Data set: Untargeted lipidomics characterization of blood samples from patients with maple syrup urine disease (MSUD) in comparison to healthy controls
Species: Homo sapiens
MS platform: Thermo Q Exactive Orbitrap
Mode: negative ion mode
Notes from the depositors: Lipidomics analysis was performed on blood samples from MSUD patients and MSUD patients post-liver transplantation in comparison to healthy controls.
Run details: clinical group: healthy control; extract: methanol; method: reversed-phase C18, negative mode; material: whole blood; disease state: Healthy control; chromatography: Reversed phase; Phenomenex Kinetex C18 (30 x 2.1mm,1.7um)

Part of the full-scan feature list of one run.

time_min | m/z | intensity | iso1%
2.24 | 648.352 | 1.4e5 | 36
2.24 | 508.304 | 1.4e5 | -
2.24 | 564.332 | 1.1e5 | -
2.24 | 999.642 | 1.1e5 | -
2.24 | 522.320 | 6.7e4 | -
2.24 | 613.396 | 6.4e4 | -
2.24 | 619.300 | 5.5e4 | -
2.24 | 1137.641 | 4.8e4 | -
2.24 | 718.394 | 3.7e4 | -
2.25 | 717.519 | 3.0e5 | 45
2.25 | 510.320 | 2.9e5 | -
2.25 | 725.388 | 2.7e5 | 45
2.25 | 457.317 | 2.7e5 | 21
2.25 | 560.297 | 2.5e5 | -
2.25 | 726.457 | 2.1e5 | 46
2.25 | 1161.642 | 1.3e5 | 55
2.25 | 610.372 | 1.0e5 | -
2.25 | 662.403 | 7.8e4 | -
2.25 | 674.368 | 6.7e4 | -
2.25 | 734.425 | 6.2e4 | -
2.25 | 496.305 | 5.5e4 | -
2.25 | 666.399 | 5.4e4 | -
2.25 | 1164.584 | 4.7e4 | -
2.25 | 672.350 | 3.7e4 | -
2.25 | 720.410 | 3.2e4 | -
2.25 | 748.440 | 2.6e4 | -
2.26 | 466.330 | 2.6e5 | 24
2.26 | 319.228 | 2.0e5 | -
2.26 | 680.414 | 1.6e5 | 39
2.26 | 608.357 | 1.2e5 | -
2.26 | 622.372 | 1.1e5 | -
2.26 | 846.477 | 8.1e4 | 44
2.26 | 1133.610 | 6.9e4 | -
2.26 | 732.410 | 6.3e4 | -
2.26 | 1101.579 | 5.3e4 | -
2.26 | 891.579 | 5.2e4 | -
2.26 | 325.166 | 4.9e4 | -
2.26 | 584.336 | 3.9e4 | -
2.26 | 776.438 | 3.1e4 | -
2.27 | 171.585 | 2.6e5 | -
2.27 | 576.331 | 2.4e5 | 26
2.27 | 506.247 | 2.1e5 | 56
2.27 | 633.529 | 1.8e5 | -
2.27 | 921.499 | 1.5e5 | 50
2.27 | 609.438 | 1.3e5 | -
2.27 | 710.426 | 1.2e5 | -
2.27 | 421.332 | 9.8e4 | -
2.27 | 436.751 | 9.3e4 | 62
2.27 | 513.416 | 7.9e4 | -
2.27 | 696.446 | 6.6e4 | -
2.27 | 609.477 | 5.7e4 | -
2.27 | 1135.583 | 5.5e4 | 62
2.27 | 858.476 | 4.5e4 | -
2.27 | 878.483 | 3.5e4 | -
2.27 | 1079.634 | 3.2e4 | -
2.27 | 157.049 | 2.7e4 | -
2.27 | 418.326 | 2.6e4 | -
2.28 | 914.504 | 2.6e5 | 46
2.28 | 916.519 | 2.4e5 | -
2.28 | 676.383 | 2.0e5 | 28
2.28 | 538.316 | 1.5e5 | -
2.28 | 664.384 | 1.5e5 | -
2.28 | 535.304 | 1.4e5 | -
2.28 | 789.512 | 1.4e5 | -
2.28 | 511.400 | 1.3e5 | -
2.28 | 912.488 | 1.0e5 | 48
2.28 | 494.325 | 9.8e4 | -
2.28 | 520.303 | 7.8e4 | -
2.28 | 590.347 | 5.5e4 | -
2.28 | 425.285 | 4.9e4 | -
2.28 | 627.411 | 4.8e4 | -
2.28 | 307.194 | 4.8e4 | -
2.28 | 449.327 | 4.7e4 | -
2.28 | 273.134 | 4.1e4 | -
2.28 | 704.415 | 4.0e4 | -
2.28 | 411.348 | 4.0e4 | -
2.28 | 660.388 | 3.9e4 | -
2.28 | 201.113 | 3.0e4 | -
2.30 | 573.453 | 1.7e5 | -
2.30 | 585.438 | 1.7e5 | -
2.30 | 842.482 | 1.4e5 | -
2.30 | 688.383 | 1.4e5 | -
2.30 | 1091.559 | 9.6e4 | -
2.30 | 493.353 | 7.8e4 | -
2.30 | 602.347 | 6.5e4 | -
2.30 | 293.249 | 6.5e4 | -
2.30 | 159.065 | 6.0e4 | -
2.30 | 700.383 | 5.4e4 | -
2.30 | 593.287 | 4.6e4 | -
2.30 | 391.316 | 4.1e4 | -
2.30 | 762.459 | 3.9e4 | -
2.30 | 299.149 | 3.6e4 | -
2.30 | 672.389 | 3.5e4 | -
2.30 | 640.361 | 3.4e4 | -
2.32 | 534.320 | 3.0e5 | -
2.32 | 692.451 | 2.2e5 | -
2.32 | 1119.589 | 1.9e5 | 55
2.32 | 504.310 | 1.7e5 | -
2.32 | 759.446 | 1.7e5 | 46
2.32 | 492.310 | 1.5e5 | -
